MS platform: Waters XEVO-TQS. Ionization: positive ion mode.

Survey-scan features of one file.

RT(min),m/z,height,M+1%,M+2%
1.17,207.964,1.4e7,-,-
1.17,314.898,1.4e7,-,-
1.17,334.939,1.4e7,-,-
1.17,270.973,1.4e7,-,-
1.17,208.028,1.3e7,-,-
1.17,270.845,1.3e7,-,-
1.17,207.772,1.2e7,-,-
1.17,207.708,1.2e7,-,-
1.17,270.781,1.1e7,-,-
1.17,208.284,1.1e7,-,-
1.17,271.357,9.5e6,-,-
1.17,271.485,9.4e6,-,-
1.17,295.369,8.8e6,-,-
1.17,294.921,8.6e6,-,-
1.17,295.305,8.3e6,-,-
1.17,271.421,8.0e6,-,-
1.17,294.729,7.7e6,-,-
1.17,295.177,7.6e6,-,-
1.17,295.241,7.3e6,-,-
1.17,294.857,7.1e6,-,-
1.17,194.837,6.7e6,-,-
1.17,294.792,6.1e6,-,-
1.17,294.664,6.1e6,-,-
1.17,170.951,4.6e6,-,-
1.17,292.936,4.5e6,-,-
1.17,116.135,4.5e6,-,-
1.21,194.965,1.0e7,-,-
1.21,195.157,9.3e6,-,-
1.21,195.029,7.9e6,-,-
1.21,195.285,7.3e6,-,-
1.21,194.709,7.2e6,-,-
1.21,195.413,6.9e6,-,-
1.21,195.349,6.1e6,-,-
1.21,224.037,5.9e6,-,-
1.21,194.645,5.0e6,-,-
1.21,223.909,4.9e6,-,-
1.21,223.781,4.5e6,-,-
1.21,224.549,4.2e6,-,-
1.24,188.177,3.3e7,-,-
1.24,187.857,3.2e7,-,-
1.24,188.113,3.2e7,-,-
1.24,188.305,3.1e7,-,-
1.24,188.049,2.9e7,-,-
1.24,187.985,2.9e7,-,-
1.24,187.921,2.9e7,-,-
1.24,188.241,2.8e7,-,-
1.24,187.729,2.6e7,-,-
1.24,187.793,2.6e7,-,-
1.24,187.665,2.4e7,-,-
1.24,188.369,2.0e7,-,-
1.24,187.601,1.5e7,-,-
1.24,188.497,1.5e7,-,-
1.24,187.537,1.1e7,-,-
1.24,194.773,5.4e6,-,-
1.24,161.346,4.6e6,-,-
1.27,188.433,2.0e7,-,-
1.27,188.562,9.0e6,-,-
1.27,110.819,8.0e6,-,-
1.27,111.011,7.8e6,-,-
1.27,110.947,7.6e6,-,-
1.27,111.203,7.4e6,-,-
1.27,74.187,7.1e6,-,-
1.27,194.133,6.3e6,-,-
1.27,130.479,6.2e6,-,-
1.27,224.485,6.2e6,-,-
1.27,110.691,5.5e6,-,-
1.27,86.804,5.3e6,-,-
1.27,126.189,5.0e6,-,-
1.27,171.208,4.9e6,-,-
1.27,69.896,4.4e6,-,-
1.27,143.992,4.4e6,-,-
1.27,116.070,4.1e6,-,-
1.27,292.680,3.9e6,-,-
1.27,155.711,3.9e6,-,-
1.27,116.199,3.7e6,-,-
1.27,295.497,3.7e6,-,-
1.27,293.448,3.6e6,-,-
1.31,131.056,1.8e7,-,-
1.31,131.248,1.6e7,-,-
1.31,130.992,1.6e7,-,-
1.31,130.928,1.5e7,-,-
1.31,131.312,1.4e7,-,-
1.31,131.376,1.4e7,-,-
1.31,130.736,1.4e7,-,-
1.31,131.440,1.1e7,-,-
1.31,130.608,1.0e7,-,-
1.31,110.883,8.5e6,-,-
1.31,130.351,8.3e6,-,-
1.31,128.046,6.3e6,-,-
1.31,144.312,6.0e6,-,-
1.31,111.396,5.8e6,-,-
1.31,111.331,5.7e6,-,-
1.31,171.144,5.5e6,-,-
1.31,116.263,5.2e6,-,-
1.31,177.611,5.0e6,-,-
1.31,86.676,5.0e6,-,-
1.31,178.444,4.7e6,-,-
1.31,114.021,4.6e6,-,-
1.31,84.306,4.4e6,-,-
1.31,155.775,4.4e6,-,-
1.31,171.080,4.4e6,-,-
1.31,143.351,4.1e6,-,-
1.34,74.059,6.7e6,-,-
1.34,128.238,6.0e6,-,-
1.34,280.642,5.5e6,-,-
1.34,128.174,5.3e6,-,-
1.34,127.982,5.0e6,-,-
1.34,127.854,4.9e6,-,-
1.34,149.243,4.8e6,-,-
1.34,224.421,4.6e6,-,-
1.34,128.366,4.4e6,-,-
1.34,132.208,4.3e6,-,-
1.34,116.006,4.0e6,-,-
1.34,170.887,3.8e6,-,-
1.38,84.114,9.0e6,-,-
1.38,86.868,7.4e6,-,-
1.38,86.996,7.1e6,-,-
1.38,87.188,6.3e6,-,-
1.38,74.379,6.1e6,-,-
1.38,123.371,5.9e6,-,-
1.38,224.357,5.7e6,-,-
1.38,224.101,5.6e6,-,-
1.38,114.085,4.8e6,-,-
1.38,148.923,4.4e6,-,-
1.38,177.099,4.1e6,-,-
1.38,161.410,4.0e6,-,-
1.38,171.400,3.6e6,-,-
1.41,135.987,4.9e7,-,-
1.41,136.051,4.6e7,-,-
1.41,136.243,4.5e7,-,-
1.41,136.179,4.4e7,-,-
1.41,136.115,4.4e7,-,-
1.41,135.859,4.4e7,-,-
1.41,135.923,4.2e7,-,-
1.41,136.307,4.0e7,-,-
1.41,136.371,3.8e7,-,-
1.41,135.731,3.6e7,-,-
1.41,135.795,3.5e7,-,-
1.41,135.667,3.3e7,-,-
1.41,135.603,2.9e7,-,-
1.41,131.184,2.1e7,-,-
1.41,130.864,2.0e7,-,-
1.41,131.120,1.9e7,-,-
1.41,130.800,1.7e7,-,-
1.41,224.165,5.8e6,-,-
1.41,128.110,5.3e6,-,-
1.41,125.869,5.0e6,-,-
1.41,223.845,4.5e6,-,-
1.41,170.823,3.9e6,-,-
1.41,280.770,3.2e6,-,-
1.44,111.267,1.0e7,-,-
1.44,110.755,9.1e6,-,-
1.44,111.075,8.1e6,-,-
1.44,111.139,7.7e6,-,-
1.48,239.341,9.5e6,-,-
1.48,238.957,9.2e6,-,-
1.48,239.277,9.1e6,-,-
1.48,238.701,8.4e6,-,-
1.48,239.149,8.0e6,-,-
1.48,238.765,6.1e6,-,-
1.48,239.533,5.5e6,-,-
1.51,239.021,9.2e6,-,-
1.51,239.085,9.1e6,-,-
1.51,239.213,8.2e6,-,-
1.51,238.893,8.0e6,-,-
1.51,239.469,6.4e6,-,-
1.55,758.449,4.4e6,-,-
1.58,667.734,9.6e6,-,-
1.58,113.957,5.4e6,-,-
1.61,109.154,9.4e6,-,-
1.61,109.090,9.1e6,-,-
1.61,226.662,6.3e6,-,-
1.61,149.179,4.6e6,-,-
1.61,113.893,3.7e6,-,-
1.65,227.239,1.5e7,-,-
1.65,227.110,1.4e7,-,-
1.65,227.431,1.4e7,-,-
1.65,227.303,1.4e7,-,-
1.65,227.367,1.3e7,-,-
1.65,283.139,1.3e7,-,-
1.65,282.947,1.3e7,-,-
1.65,227.046,1.3e7,-,-
1.65,227.175,1.3e7,-,-
1.65,226.982,1.2e7,-,-
1.65,283.523,1.2e7,-,-
1.65,282.883,1.1e7,-,-
1.65,283.011,1.1e7,-,-
1.65,227.495,1.1e7,-,-
1.65,226.790,1.1e7,-,-
1.65,226.854,1.1e7,-,-
1.65,227.559,1.1e7,-,-
1.65,226.918,1.1e7,-,-
1.65,227.623,9.6e6,-,-
1.65,226.726,7.8e6,-,-
1.65,178.444,6.5e6,-,-
1.65,227.687,5.7e6,-,-
1.68,283.267,1.5e7,-,-
1.68,283.075,1.4e7,-,-
1.68,283.331,1.4e7,-,-
1.68,283.203,1.4e7,-,-
1.68,283.587,1.2e7,-,-
1.68,283.395,1.2e7,-,-
1.68,283.459,1.2e7,-,-
1.68,282.819,1.1e7,-,-
1.68,283.651,1.1e7,-,-
1.68,207.004,1.0e7,-,-
1.68,282.755,9.4e6,-,-
1.68,207.324,8.2e6,-,-
1.68,207.388,7.7e6,-,-
1.68,283.715,7.4e6,-,-
1.68,177.996,7.4e6,-,-
1.68,300.171,5.9e6,-,-
1.68,148.794,5.7e6,-,-
1.68,171.080,5.6e6,-,-
1.68,122.410,5.4e6,-,-
1.68,144.120,5.2e6,-,-
1.68,122.474,5.1e6,-,-
1.68,194.709,4.8e6,-,-
1.68,73.675,4.8e6,-,-
1.68,195.413,4.8e6,-,-
1.68,117.864,4.1e6,-,-
1.68,161.026,3.6e6,-,-
1.68,87.828,3.2e6,-,-
1.68,150.331,2.9e6,-,-
1.72,144.248,1.1e7,-,-
1.72,206.812,8.5e6,-,-
1.72,194.901,7.4e6,-,-
1.72,182.030,7.4e6,-,-
1.72,195.221,7.3e6,-,-
1.72,195.349,6.5e6,-,-
1.72,207.516,5.9e6,-,-
1.72,123.371,5.8e6,-,-
1.72,170.951,5.4e6,-,-
1.72,194.773,5.2e6,-,-
1.72,148.987,4.6e6,-,-
1.72,195.477,4.5e6,-,-
1.72,161.154,4.5e6,-,-
1.72,149.371,4.3e6,-,-
1.72,161.282,4.0e6,-,-
1.72,194.645,3.8e6,-,-
1.72,148.666,3.7e6,-,-
1.72,239.021,2.8e6,-,-
1.75,144.312,1.5e7,-,-
1.75,237.804,7.9e6,-,-
1.75,144.184,7.8e6,-,-
1.75,73.995,6.9e6,-,-
1.75,295.369,5.3e6,-,-
1.75,171.272,5.1e6,-,-
1.75,238.316,4.9e6,-,-
1.75,149.051,4.6e6,-,-
1.75,74.315,4.5e6,-,-
1.75,148.859,4.3e6,-,-
1.75,238.380,4.1e6,-,-
1.75,177.035,4.0e6,-,-
1.75,160.834,3.4e6,-,-
1.75,88.020,3.3e6,-,-
1.75,123.435,3.2e6,-,-
1.75,177.227,3.1e6,-,-
1.78,238.252,5.3e6,-,-
1.78,199.191,4.1e6,-,-
1.78,99.612,4.0e6,-,-
1.78,237.100,3.1e6,-,-
1.82,344.095,2.2e7,-,-
1.82,344.287,2.2e7,-,-
1.82,344.159,2.1e7,-,-
1.82,344.031,2.0e7,-,-
1.82,344.223,2.0e7,-,-
1.82,343.967,2.0e7,-,-
1.82,344.351,1.9e7,-,-
1.82,344.415,1.8e7,-,-
1.82,343.839,1.7e7,-,-
1.82,327.064,1.5e7,-,-
1.82,327.000,1.5e7,-,-
1.82,343.775,1.5e7,-,-
1.82,326.936,1.5e7,-,-
1.82,327.384,1.3e7,-,-
1.82,327.320,1.3e7,-,-
1.82,326.807,1.3e7,-,-
1.82,327.128,1.3e7,-,-
1.82,343.711,1.2e7,-,-
1.82,327.192,1.1e7,-,-
1.82,326.743,1.1e7,-,-
1.82,238.957,3.0e6,-,-
1.85,222.116,3.8e6,-,-
1.85,222.052,3.3e6,-,-
1.89,177.099,3.1e6,-,-
1.92,188.177,1.0e7,-,-
1.92,188.305,1.0e7,-,-
1.92,188.049,9.4e6,-,-
1.92,192.148,9.4e6,-,-
1.92,192.083,9.1e6,-,-
1.95,388.338,3.1e7,-,-
1.99,237.996,6.2e6,-,-
1.99,161.154,4.0e6,-,-
1.99,88.149,3.6e6,-,-
1.99,224.037,3.2e6,-,-
1.99,292.615,2.9e6,-,-
2.02,146.681,8.0e7,-,-
2.02,147.322,6.6e7,-,-
2.02,146.233,1.4e7,-,-
2.02,145.721,1.3e7,-,-
2.02,144.184,1.1e7,-,-
2.02,147.962,6.4e6,-,-
2.02,234.474,6.1e6,-,-
2.02,178.508,5.3e6,-,-
2.02,235.307,4.4e6,-,-
2.02,222.180,4.2e6,-,-
2.02,161.090,3.9e6,-,-
2.02,87.956,3.5e6,-,-
2.02,224.165,3.1e6,-,-
2.02,177.547,3.0e6,-,-
2.02,237.356,2.9e6,-,-
2.06,145.336,1.1e8,-,-
2.06,147.065,8.9e7,-,-
2.06,144.440,7.6e7,-,-
2.06,146.617,7.3e7,-,-
2.06,146.553,6.7e7,-,-
2.06,146.489,5.8e7,-,-
2.06,147.386,4.7e7,-,-
2.06,145.977,1.3e7,-,-
2.06,145.785,1.3e7,-,-
2.06,147.834,8.3e6,-,-
2.06,147.770,8.1e6,-,-
2.06,148.154,5.4e6,-,-
2.06,118.184,3.9e6,-,-
2.06,281.346,2.5e6,-,-
2.09,145.400,8.8e7,-,-
2.09,146.937,8.8e7,-,-
2.09,147.001,8.7e7,-,-
2.09,146.745,8.5e7,-,-
2.09,147.194,8.1e7,-,-
2.09,145.465,6.3e7,-,-
2.09,146.425,3.7e7,-,-
2.09,144.312,2.4e7,-,-
2.09,234.154,2.2e7,-,-
2.09,146.297,1.9e7,-,-
2.09,146.041,1.5e7,-,-
2.09,144.248,1.4e7,-,-
2.09,145.593,1.3e7,-,-
2.09,145.913,1.2e7,-,-
2.09,147.578,8.1e6,-,-
2.09,147.898,6.8e6,-,-
2.09,148.090,6.2e6,-,-
2.09,73.803,5.6e6,-,-
2.09,237.676,5.6e6,-,-
2.09,130.287,5.5e6,-,-
2.09,148.218,5.2e6,-,-
2.09,144.056,4.8e6,-,-
2.09,130.223,4.7e6,-,-
2.09,129.903,4.6e6,-,-
2.09,130.672,4.2e6,-,-
2.09,238.380,3.9e6,-,-
2.09,171.272,3.9e6,-,-
2.09,122.539,3.7e6,-,-
2.09,283.203,3.3e6,-,-
2.09,236.716,3.1e6,-,-
2.09,178.636,2.5e6,-,-
2.12,145.272,1.2e8,-,-
2.12,144.568,1.1e8,-,-
2.12,144.504,1.0e8,-,-
2.12,147.130,9.5e7,-,-
2.12,146.873,9.0e7,-,-
2.12,146.809,8.7e7,-,-
2.12,147.258,7.8e7,-,-
2.12,144.376,4.4e7,-,-
2.12,147.450,3.2e7,-,-
2.12,145.529,3.2e7,-,-
2.12,146.361,2.5e7,-,-
2.12,147.514,2.0e7,-,-
2.12,235.691,1.8e7,-,-
2.12,234.282,1.6e7,-,-
2.12,146.169,1.5e7,-,-
2.12,145.849,1.3e7,-,-
2.12,146.105,1.3e7,-,-
2.12,234.410,9.4e6,-,-
2.12,144.120,8.1e6,-,-
2.12,130.095,6.8e6,-,-
2.12,148.026,6.6e6,-,-
2.12,280.642,6.5e6,-,-
2.12,174.281,5.7e6,-,-
2.12,74.379,5.6e6,-,-
2.12,130.031,5.4e6,-,-
2.12,174.089,5.4e6,-,-
2.12,148.282,5.4e6,-,-
2.12,130.736,5.3e6,-,-
2.12,148.346,5.1e6,-,-
2.12,143.992,4.8e6,-,-
2.12,129.839,4.5e6,-,-
2.12,281.090,4.0e6,-,-
2.12,129.775,4.0e6,-,-
2.12,148.410,3.6e6,-,-
2.12,280.834,3.3e6,-,-
2.12,281.282,3.2e6,-,-
2.12,295.561,3.0e6,-,-
2.16,207.132,1.4e7,-,-
2.16,206.876,1.1e7,-,-
2.16,207.196,1.1e7,-,-
2.16,236.395,1.1e7,-,-
2.16,207.068,1.1e7,-,-
2.16,206.748,1.0e7,-,-
